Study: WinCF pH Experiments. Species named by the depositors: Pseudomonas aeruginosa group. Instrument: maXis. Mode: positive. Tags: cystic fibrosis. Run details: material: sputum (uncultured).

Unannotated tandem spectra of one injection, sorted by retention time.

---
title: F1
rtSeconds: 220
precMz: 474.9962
mz: [188.072, 205.097, 110.074, 370.228, 189.077, 293.207, 323.224, 362.917, 270.137, 269.098, 319.138, 330.675, 473.193, 351.869, 458.249, 448.727, 141.097, 159.092]
intensity: [100, 30, 22, 18, 16, 16, 16, 16, 16, 14, 14, 14, 14, 13, 13, 13, 13, 13]

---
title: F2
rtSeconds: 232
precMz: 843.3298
mz: [229.156, 230.158, 583.245, 217.136, 544.294, 328.220, 584.264, 416.902, 723.311, 232.159, 614.310, 701.342, 643.208, 200.139, 527.311, 239.091, 312.174, 514.301]
intensity: [100, 18, 14, 14, 13, 12, 12, 11, 11, 11, 11, 10, 9, 9, 9, 9, 9, 9]

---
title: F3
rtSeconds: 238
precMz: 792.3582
mz: [229.155, 559.232, 698.260, 230.162, 454.193, 501.258, 300.908, 230.085, 636.355, 166.097, 790.398, 641.309, 359.166, 204.092, 488.303, 536.254, 307.206, 333.228]
intensity: [100, 11, 11, 10, 9, 9, 7, 7, 6, 6, 6, 6, 6, 6, 6, 6, 5, 5]

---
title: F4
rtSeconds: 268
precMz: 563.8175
mz: [351.697, 86.096, 312.155, 397.239, 425.240, 302.175, 379.231, 173.127, 351.235, 412.277, 401.224, 284.158, 499.311, 197.128, 121.088, 110.076, 114.104, 407.225]
intensity: [100, 83, 83, 76, 66, 46, 46, 45, 44, 44, 40, 39, 38, 38, 34, 34, 33, 33]

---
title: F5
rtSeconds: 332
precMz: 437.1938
mz: [437.192, 179.145, 195.092, 235.140, 180.144, 259.092, 129.101, 201.161, 234.984, 267.151, 119.086, 121.063, 220.910, 209.101, 233.190, 408.434, 214.039, 215.122]
intensity: [100, 15, 15, 15, 14, 13, 13, 12, 12, 12, 12, 12, 12, 12, 11, 11, 11, 11]

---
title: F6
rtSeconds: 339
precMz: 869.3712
mz: [437.195, 454.175, 453.167, 438.200, 175.095, 184.079, 110.076, 147.045, 169.074, 207.088, 306.141, 709.177, 120.077, 381.232, 717.289, 156.040, 455.180, 155.120]
intensity: [100, 48, 25, 21, 19, 17, 14, 14, 13, 13, 13, 13, 13, 12, 12, 12, 12, 12]

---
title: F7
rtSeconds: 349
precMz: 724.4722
mz: [437.192, 438.201, 184.074, 126.077, 159.100, 135.006, 129.102, 420.249, 409.854, 486.789, 301.181, 437.251, 574.427, 149.135, 544.322, 437.804, 402.227, 267.086]
intensity: [100, 50, 19, 19, 17, 15, 15, 15, 14, 14, 14, 14, 14, 14, 14, 13, 13, 12]

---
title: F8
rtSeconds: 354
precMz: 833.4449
mz: [437.193, 184.073, 438.202, 452.230, 136.074, 189.166, 232.950, 189.119, 598.010, 439.205, 570.362, 627.527, 129.127, 185.075, 259.099, 551.129, 708.940, 320.910]
intensity: [100, 40, 37, 13, 13, 11, 11, 11, 11, 10, 10, 10, 10, 10, 10, 9, 9, 9]

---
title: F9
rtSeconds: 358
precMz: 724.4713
mz: [437.197, 438.196, 337.271, 361.273, 437.127, 519.073, 129.099, 117.092, 120.079, 328.211, 136.090, 127.086, 556.204, 201.124, 463.955, 184.085, 365.934, 197.191]
intensity: [100, 35, 13, 11, 9, 8, 7, 7, 7, 7, 7, 7, 6, 6, 6, 6, 6, 6]

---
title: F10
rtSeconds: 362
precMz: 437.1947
mz: [437.193, 303.117, 208.937, 309.217, 295.130, 135.122, 391.152, 240.930, 339.144, 120.092, 158.971, 164.920, 354.143, 415.248, 314.909, 265.144, 186.195, 306.072]
intensity: [100, 13, 12, 12, 11, 10, 10, 10, 10, 9, 9, 9, 9, 9, 8, 8, 7, 7]

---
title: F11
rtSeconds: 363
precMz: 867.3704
mz: [453.169, 437.187, 454.169, 170.102, 438.192, 511.304, 476.216, 605.533, 233.128, 511.762, 104.109, 189.015, 437.302, 130.064, 601.602, 642.226, 86.095, 215.134]
intensity: [100, 37, 27, 22, 18, 14, 13, 13, 12, 12, 12, 11, 11, 11, 11, 11, 11, 11]

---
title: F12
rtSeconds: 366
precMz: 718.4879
mz: [304.285, 437.195, 305.288, 438.192, 302.341, 302.268, 279.301, 86.094, 184.072, 338.888, 253.202, 415.998, 437.097, 407.050, 469.120, 109.107, 205.780, 716.591]
intensity: [100, 78, 22, 18, 16, 16, 14, 13, 13, 13, 13, 12, 12, 12, 12, 11, 11, 11]

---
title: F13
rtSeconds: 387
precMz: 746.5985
mz: [184.074, 437.188, 185.079, 605.552, 92.059, 459.240, 332.312, 361.268, 273.160, 349.119, 466.987, 242.150, 164.931, 284.200, 476.268, 584.914, 98.062, 297.132]
intensity: [100, 23, 22, 19, 18, 17, 14, 14, 13, 13, 13, 12, 12, 12, 12, 12, 12, 12]

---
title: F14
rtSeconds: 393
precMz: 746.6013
mz: [184.073, 316.326, 603.536, 606.554, 236.113, 162.049, 266.282, 139.147, 645.132, 746.600, 311.202, 354.264, 590.340, 167.183, 243.135, 341.315, 605.547, 145.109]
intensity: [100, 16, 14, 14, 12, 11, 11, 10, 10, 10, 10, 10, 10, 10, 10, 10, 10, 10]

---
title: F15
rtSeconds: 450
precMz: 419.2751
mz: [419.278, 155.014, 96.082, 177.097, 83.017, 121.013, 179.004, 269.189, 96.061, 371.322, 177.124, 189.084, 143.062, 124.939, 292.292, 321.205, 217.127, 234.141]
intensity: [100, 19, 15, 14, 13, 13, 13, 13, 13, 12, 11, 11, 11, 11, 11, 11, 10, 10]

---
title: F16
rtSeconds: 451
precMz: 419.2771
mz: [419.276, 142.060, 293.138, 150.052, 156.072, 183.099, 161.131, 298.287, 207.168, 273.091, 332.141, 135.085, 248.912, 381.123, 233.193, 270.283, 185.173, 359.290]
intensity: [100, 20, 16, 12, 11, 10, 10, 10, 10, 9, 9, 9, 9, 9, 9, 9, 9, 8]

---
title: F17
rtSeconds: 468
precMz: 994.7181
mz: [994.716, 366.141, 283.018, 411.365, 184.075, 274.094, 599.061, 337.269, 657.244, 646.617, 695.466, 367.125, 480.273, 647.614, 390.275, 430.739, 628.534, 639.374]
intensity: [100, 15, 14, 11, 10, 10, 10, 10, 9, 9, 8, 8, 8, 8, 8, 8, 8, 8]

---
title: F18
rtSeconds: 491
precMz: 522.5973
mz: [522.599, 184.077, 265.099, 78.895, 102.993, 285.176, 211.164, 519.314, 319.260, 232.168, 264.200, 326.313, 104.107, 150.093, 120.069, 177.113, 258.279, 426.356]
intensity: [100, 15, 11, 10, 10, 10, 10, 10, 9, 9, 9, 9, 9, 9, 9, 9, 9, 9]

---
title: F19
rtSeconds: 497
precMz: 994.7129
mz: [994.717, 857.658, 493.165, 204.090, 168.073, 292.099, 140.069, 431.171, 549.338, 639.604, 791.579, 387.252, 668.632, 502.323, 522.285, 184.077, 250.266, 307.183]
intensity: [100, 20, 16, 16, 15, 15, 14, 14, 14, 13, 13, 13, 13, 13, 13, 12, 12, 12]

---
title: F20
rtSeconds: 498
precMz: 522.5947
mz: [522.596, 366.383, 348.366, 349.364, 270.314, 140.075, 207.105, 184.072, 520.274, 256.264, 141.149, 199.052, 115.040, 463.296, 311.258, 392.354, 251.251, 341.300]
intensity: [100, 15, 14, 13, 13, 12, 12, 11, 11, 11, 11, 10, 10, 9, 9, 9, 9, 9]

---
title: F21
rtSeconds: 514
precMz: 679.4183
mz: [679.420, 184.075, 677.414, 535.518, 434.186, 145.104, 350.260, 282.103, 172.070, 264.113, 138.059, 611.433, 228.142, 373.211, 581.247, 306.170, 661.676, 299.242]
intensity: [100, 28, 24, 13, 11, 11, 9, 9, 9, 9, 8, 8, 8, 8, 8, 8, 8, 8]

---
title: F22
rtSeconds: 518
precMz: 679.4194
mz: [679.420, 184.075, 323.189, 98.988, 324.184, 354.226, 286.313, 369.124, 307.141, 335.137, 366.760, 288.296, 322.247, 395.365, 677.433, 194.091, 555.384, 166.107]
intensity: [100, 23, 7, 5, 5, 4, 4, 4, 4, 4, 4, 4, 4, 4, 4, 4, 4, 3]

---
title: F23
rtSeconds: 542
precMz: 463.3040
mz: [463.305, 461.334, 209.121, 149.099, 93.070, 359.302, 443.304, 89.060, 137.140, 125.080, 247.242, 97.098, 165.125, 109.108, 159.122, 399.319, 219.097, 163.108]
intensity: [100, 53, 34, 32, 30, 30, 30, 28, 28, 28, 28, 28, 28, 26, 26, 25, 25, 24]

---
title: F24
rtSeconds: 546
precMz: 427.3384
mz: [427.338, 324.324, 176.106, 163.146, 195.120, 215.169, 325.332, 104.111, 101.072, 166.122, 153.099, 138.140, 93.066, 121.066, 123.113, 118.086, 185.088, 187.148]
intensity: [100, 29, 26, 21, 14, 14, 13, 12, 12, 12, 12, 11, 11, 11, 11, 11, 11, 11]

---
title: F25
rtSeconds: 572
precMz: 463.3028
mz: [463.305, 351.178, 133.069, 125.093, 326.331, 167.105, 407.258, 417.308, 381.228, 86.097, 447.205, 419.248, 289.248, 107.085, 310.281, 208.133, 242.284, 88.073]
intensity: [100, 44, 21, 19, 18, 17, 17, 17, 16, 16, 16, 16, 16, 15, 15, 15, 15, 14]

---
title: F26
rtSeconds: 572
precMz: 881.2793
mz: [471.105, 473.104, 472.108, 474.108, 184.075, 475.100, 307.080, 604.542, 467.533, 385.033, 86.102, 877.818, 211.774, 140.067, 288.039, 302.096, 472.189, 760.577]
intensity: [100, 76, 28, 19, 15, 13, 6, 5, 5, 5, 5, 4, 4, 4, 4, 4, 4, 4]

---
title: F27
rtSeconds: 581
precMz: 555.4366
mz: [236.128, 197.081, 208.135, 151.076, 254.143, 179.073, 190.125, 177.089, 175.075, 252.122, 234.112, 239.091, 219.217, 276.120, 204.140, 352.316, 184.061, 198.087]
intensity: [100, 37, 28, 24, 23, 20, 18, 15, 14, 13, 13, 12, 11, 11, 11, 11, 10, 10]

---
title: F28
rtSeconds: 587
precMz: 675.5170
mz: [675.517, 286.306, 149.026, 321.243, 279.085, 137.135, 184.073, 124.090, 377.271, 672.474, 672.523, 297.097, 292.298, 98.125, 261.077, 617.401, 280.101, 338.277]
intensity: [100, 11, 11, 10, 9, 5, 5, 5, 5, 5, 5, 4, 4, 4, 4, 4, 4, 4]

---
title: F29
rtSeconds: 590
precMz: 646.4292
mz: [646.428, 586.412, 262.144, 644.412, 149.025, 195.092, 234.147, 281.162, 223.096, 233.117, 241.115, 260.135, 281.124, 201.127, 532.279, 587.416, 265.115, 272.182]
intensity: [100, 38, 35, 34, 30, 27, 26, 24, 20, 18, 18, 18, 17, 16, 15, 15, 15, 14]

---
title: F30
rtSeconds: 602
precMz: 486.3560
mz: [486.357, 374.231, 483.534, 375.235, 262.107, 255.287, 484.538, 465.520, 263.112, 466.526, 163.077, 374.309, 144.105, 149.138, 207.137, 84.087, 98.121, 245.278]
intensity: [100, 38, 20, 13, 10, 9, 8, 8, 6, 6, 5, 5, 5, 5, 4, 4, 4, 4]

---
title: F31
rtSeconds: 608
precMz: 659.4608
mz: [659.464, 599.441, 353.209, 578.458, 577.454, 333.141, 381.278, 310.309, 377.257, 446.260, 221.085, 600.440, 139.027, 225.078, 427.338, 215.137, 299.259, 326.342]
intensity: [100, 31, 30, 22, 21, 19, 18, 18, 18, 16, 14, 14, 14, 14, 14, 14, 14, 14]

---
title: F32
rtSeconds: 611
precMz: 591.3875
mz: [591.387, 213.077, 481.271, 104.109, 479.262, 589.461, 98.988, 149.060, 288.303, 588.408, 588.588, 254.285, 139.030, 184.078, 136.053, 245.185, 589.410, 231.088]
intensity: [100, 56, 22, 22, 17, 15, 13, 13, 12, 12, 12, 11, 11, 11, 11, 11, 11, 11]

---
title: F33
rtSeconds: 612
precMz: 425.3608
mz: [425.360, 324.333, 423.295, 198.228, 179.177, 244.261, 84.080, 198.105, 250.118, 133.101, 167.141, 185.075, 387.178, 157.097, 98.986, 205.202, 408.475, 138.138]
intensity: [100, 20, 14, 12, 11, 10, 10, 10, 9, 9, 9, 9, 9, 8, 8, 8, 8, 8]

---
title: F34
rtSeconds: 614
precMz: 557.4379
mz: [557.440, 268.270, 311.293, 273.206, 195.089, 231.182, 93.070, 125.091, 283.272, 228.274, 121.099, 203.105, 165.092, 341.326, 205.088, 301.295, 438.421, 163.110]
intensity: [100, 22, 16, 15, 14, 13, 13, 12, 12, 12, 11, 11, 11, 11, 11, 11, 11, 10]

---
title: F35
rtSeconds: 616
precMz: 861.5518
mz: [415.176, 471.238, 527.301, 581.236, 528.303, 637.302, 675.358, 472.241, 620.291, 416.186, 564.229, 563.216, 582.234, 227.202, 583.343, 731.411, 417.176, 584.351]
intensity: [100, 95, 90, 37, 35, 34, 34, 33, 24, 23, 23, 23, 19, 18, 18, 17, 16, 15]

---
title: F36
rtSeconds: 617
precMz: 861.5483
mz: [527.300, 471.240, 415.177, 416.179, 637.301, 581.239, 528.307, 731.412, 563.237, 417.177, 693.365, 619.289, 582.241, 472.242, 583.365, 529.301, 675.353, 676.345]
intensity: [100, 100, 85, 59, 52, 46, 41, 32, 31, 29, 28, 26, 24, 19, 19, 19, 18, 17]

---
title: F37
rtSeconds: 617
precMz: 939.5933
mz: [939.594, 528.302, 582.230, 750.423, 581.236, 415.178, 472.249, 584.399, 637.307, 936.656, 471.242, 638.300, 693.358, 564.216, 584.250, 416.176, 639.301, 460.276]
intensity: [100, 17, 17, 13, 11, 11, 10, 9, 9, 8, 8, 8, 8, 7, 7, 7, 6, 6]

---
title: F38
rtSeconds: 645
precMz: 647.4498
mz: [647.452, 535.323, 124.087, 347.178, 536.331, 323.289, 395.202, 293.061, 645.489, 127.151, 171.133, 276.125, 97.075, 165.120, 270.247, 118.091, 155.105, 251.188]
intensity: [100, 21, 13, 11, 11, 7, 7, 7, 7, 7, 7, 7, 7, 7, 7, 6, 6, 6]

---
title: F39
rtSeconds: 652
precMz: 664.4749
mz: [664.476, 553.350, 380.206, 495.268, 662.488, 607.402, 171.143, 440.244, 492.334, 551.330, 554.355, 552.350, 278.138, 661.440, 238.152, 334.221, 225.165, 252.270]
intensity: [100, 35, 30, 28, 18, 16, 16, 14, 14, 13, 13, 13, 12, 12, 11, 11, 11, 11]

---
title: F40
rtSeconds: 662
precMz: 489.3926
mz: [486.496, 487.412, 145.113, 487.457, 93.072, 153.038, 220.128, 361.193, 207.068, 249.116, 362.380, 125.093, 99.116, 161.096, 441.327, 371.235, 409.344, 102.061]
intensity: [100, 91, 60, 52, 52, 47, 47, 46, 45, 43, 43, 43, 42, 42, 42, 41, 41, 40]

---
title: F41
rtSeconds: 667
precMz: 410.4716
mz: [410.473, 228.227, 320.261, 109.105, 101.075, 132.100, 177.162, 235.094, 382.156, 133.101, 264.284, 249.176, 408.950, 242.286, 271.107, 339.345, 366.405, 408.362]
intensity: [100, 14, 10, 9, 8, 8, 8, 8, 8, 8, 8, 7, 7, 7, 7, 7, 7, 7]

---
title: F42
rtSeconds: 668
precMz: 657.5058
mz: [657.503, 209.086, 101.878, 123.117, 131.083, 654.475, 295.130, 241.069, 210.085, 473.314, 125.088, 195.064, 177.110, 251.156, 169.053, 242.076, 337.280, 166.097]
intensity: [100, 23, 17, 17, 17, 17, 17, 16, 16, 16, 15, 15, 14, 14, 14, 14, 13, 13]

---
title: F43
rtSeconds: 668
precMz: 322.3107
mz: [322.312, 275.237, 97.050, 110.063, 124.125, 140.143, 307.224, 276.164, 107.085, 149.024, 166.130, 269.218, 249.172, 260.103, 194.934, 157.062, 163.179, 174.099]
intensity: [100, 17, 15, 15, 14, 14, 14, 14, 13, 13, 13, 12, 12, 12, 12, 12, 12, 11]

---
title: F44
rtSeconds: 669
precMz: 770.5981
mz: [184.074, 768.575, 770.607, 164.009, 731.492, 242.104, 185.083, 166.059, 629.547, 151.155, 310.312, 454.274, 146.983, 361.272, 291.265, 634.332, 121.077, 236.126]
intensity: [100, 12, 12, 10, 8, 8, 7, 6, 6, 6, 6, 6, 6, 5, 5, 5, 5, 5]

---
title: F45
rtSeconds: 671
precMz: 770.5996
mz: [184.075, 185.079, 630.554, 629.536, 97.108, 339.148, 151.145, 177.108, 308.149, 117.071, 596.417, 434.232, 164.010, 418.296, 605.541, 484.276, 489.416, 628.536]
intensity: [100, 18, 18, 13, 11, 10, 10, 10, 10, 9, 9, 8, 8, 8, 8, 7, 7, 7]

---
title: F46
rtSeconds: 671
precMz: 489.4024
mz: [489.409, 487.136, 487.410, 124.088, 487.492, 254.289, 146.121, 161.137, 204.169, 324.377, 109.098, 242.284, 225.162, 136.076, 162.044, 127.080, 193.135, 270.311]
intensity: [100, 93, 81, 79, 79, 70, 69, 68, 67, 65, 62, 62, 61, 58, 58, 57, 56, 56]

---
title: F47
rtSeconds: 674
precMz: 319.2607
mz: [110.059, 124.112, 163.118, 154.119, 108.081, 201.088, 236.109, 221.023, 107.090, 278.139, 151.081, 259.241, 97.056, 249.116, 260.105, 261.098, 123.076, 124.074]
intensity: [100, 72, 72, 68, 67, 67, 67, 63, 62, 62, 61, 61, 57, 56, 54, 54, 53, 52]

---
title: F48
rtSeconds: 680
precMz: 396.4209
mz: [396.418, 214.218, 313.333, 285.293, 280.300, 312.328, 99.106, 79.059, 203.185, 238.256, 394.347, 214.261, 251.119, 118.084, 267.119, 109.103, 126.129, 134.098]
intensity: [100, 45, 28, 26, 25, 21, 20, 20, 18, 18, 17, 16, 16, 15, 15, 14, 14, 14]

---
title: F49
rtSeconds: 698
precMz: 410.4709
mz: [410.471, 184.077, 101.075, 80.066, 270.277, 404.803, 328.381, 107.087, 184.166, 238.103, 158.078, 185.076, 83.061, 130.161, 223.138, 242.282, 265.269, 151.106]
intensity: [100, 15, 12, 11, 11, 10, 9, 9, 9, 9, 9, 8, 8, 8, 8, 8, 8, 7]

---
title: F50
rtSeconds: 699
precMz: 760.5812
mz: [184.074, 359.025, 760.577, 415.031, 505.113, 301.050, 239.092, 416.059, 300.065, 504.097, 281.050, 355.070, 125.000, 299.062, 225.051, 226.039, 225.108, 147.065]
intensity: [100, 21, 19, 19, 15, 14, 13, 12, 12, 11, 11, 11, 11, 11, 10, 10, 9, 9]

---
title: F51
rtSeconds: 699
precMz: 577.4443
mz: [577.448, 132.101, 536.570, 537.587, 575.428, 535.404, 114.058, 492.552, 282.318, 116.854, 227.069, 85.100, 241.300, 179.111, 237.223, 177.126, 254.287, 284.293]
intensity: [100, 30, 30, 28, 27, 21, 20, 20, 19, 16, 16, 16, 16, 15, 15, 15, 15, 15]

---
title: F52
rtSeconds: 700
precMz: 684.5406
mz: [225.076, 243.089, 189.055, 468.341, 272.159, 681.430, 226.078, 183.097, 223.061, 197.066, 186.130, 333.280, 197.116, 179.071, 181.080, 389.274, 547.453, 170.120]
intensity: [100, 30, 20, 20, 17, 16, 16, 15, 15, 15, 15, 14, 13, 13, 13, 13, 13, 13]

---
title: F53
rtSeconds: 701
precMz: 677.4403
mz: [184.075, 677.441, 287.191, 117.092, 109.099, 675.255, 337.219, 490.045, 124.097, 153.126, 227.204, 675.678, 367.168, 185.077, 264.265, 370.263, 559.487, 563.556]
intensity: [100, 44, 21, 17, 17, 16, 15, 15, 14, 13, 13, 13, 12, 12, 12, 12, 12, 12]

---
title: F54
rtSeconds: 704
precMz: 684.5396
mz: [225.076, 243.083, 245.089, 207.067, 468.341, 197.080, 179.073, 355.217, 111.046, 192.152, 189.063, 133.089, 208.069, 227.099, 244.094, 467.337, 59.899, 628.632]
intensity: [100, 41, 36, 23, 23, 22, 22, 20, 20, 20, 17, 16, 16, 16, 16, 16, 15, 15]

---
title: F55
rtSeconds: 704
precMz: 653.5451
mz: [225.077, 207.066, 243.087, 264.124, 226.079, 197.081, 179.070, 265.124, 262.109, 355.209, 151.075, 161.062, 189.059, 282.134, 467.333, 133.063, 180.074, 190.123]
intensity: [100, 22, 19, 15, 10, 8, 7, 7, 6, 6, 4, 4, 4, 4, 4, 4, 3, 3]

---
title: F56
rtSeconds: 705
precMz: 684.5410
mz: [225.077, 197.082, 207.066, 243.084, 226.075, 108.092, 357.237, 231.203, 111.116, 178.094, 191.104, 136.101, 153.060, 682.677, 161.061, 121.066, 132.098, 137.131]
intensity: [100, 23, 19, 19, 14, 14, 14, 13, 12, 12, 12, 12, 12, 12, 11, 11, 11, 11]

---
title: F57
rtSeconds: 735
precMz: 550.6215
mz: [550.620, 508.548, 181.049, 509.546, 282.319, 270.315, 298.313, 254.281, 221.186, 285.294, 207.040, 95.088, 125.089, 268.290, 240.277, 417.411, 521.606, 506.571]
intensity: [100, 48, 29, 25, 25, 23, 21, 21, 19, 18, 17, 16, 16, 16, 15, 15, 15, 14]

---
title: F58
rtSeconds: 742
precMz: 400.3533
mz: [400.358, 137.135, 145.104, 87.096, 109.105, 96.090, 99.043, 204.094, 268.300, 86.095, 247.240, 272.247, 119.089, 143.073, 327.100, 286.126, 397.295, 259.200]
intensity: [100, 22, 19, 19, 18, 16, 16, 16, 16, 15, 15, 15, 15, 15, 15, 15, 15, 14]

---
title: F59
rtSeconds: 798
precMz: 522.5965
mz: [522.595, 184.074, 185.079, 209.130, 271.316, 466.275, 255.133, 292.082, 86.097, 83.969, 155.014, 232.935, 288.283, 197.058, 212.148, 381.318, 232.071, 318.947]
intensity: [100, 21, 8, 8, 7, 7, 7, 7, 7, 6, 6, 6, 6, 6, 6, 6, 6, 6]

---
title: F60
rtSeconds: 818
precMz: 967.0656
mz: [922.006, 923.006, 789.067, 225.141, 303.155, 186.798, 765.663, 166.913, 217.878, 865.621, 258.979, 265.925, 345.145, 699.166, 869.828, 290.921, 110.072, 163.029]
intensity: [100, 23, 13, 13, 12, 12, 12, 11, 10, 10, 10, 10, 10, 10, 10, 9, 9, 9]

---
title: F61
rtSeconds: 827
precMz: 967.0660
mz: [922.005, 923.015, 924.023, 965.070, 316.718, 150.942, 851.527, 747.874, 404.183, 816.653, 150.979, 264.879, 616.175, 698.824, 118.993, 734.173, 338.262, 868.602]
intensity: [100, 28, 13, 13, 12, 11, 11, 10, 9, 9, 9, 9, 9, 9, 8, 8, 8, 8]
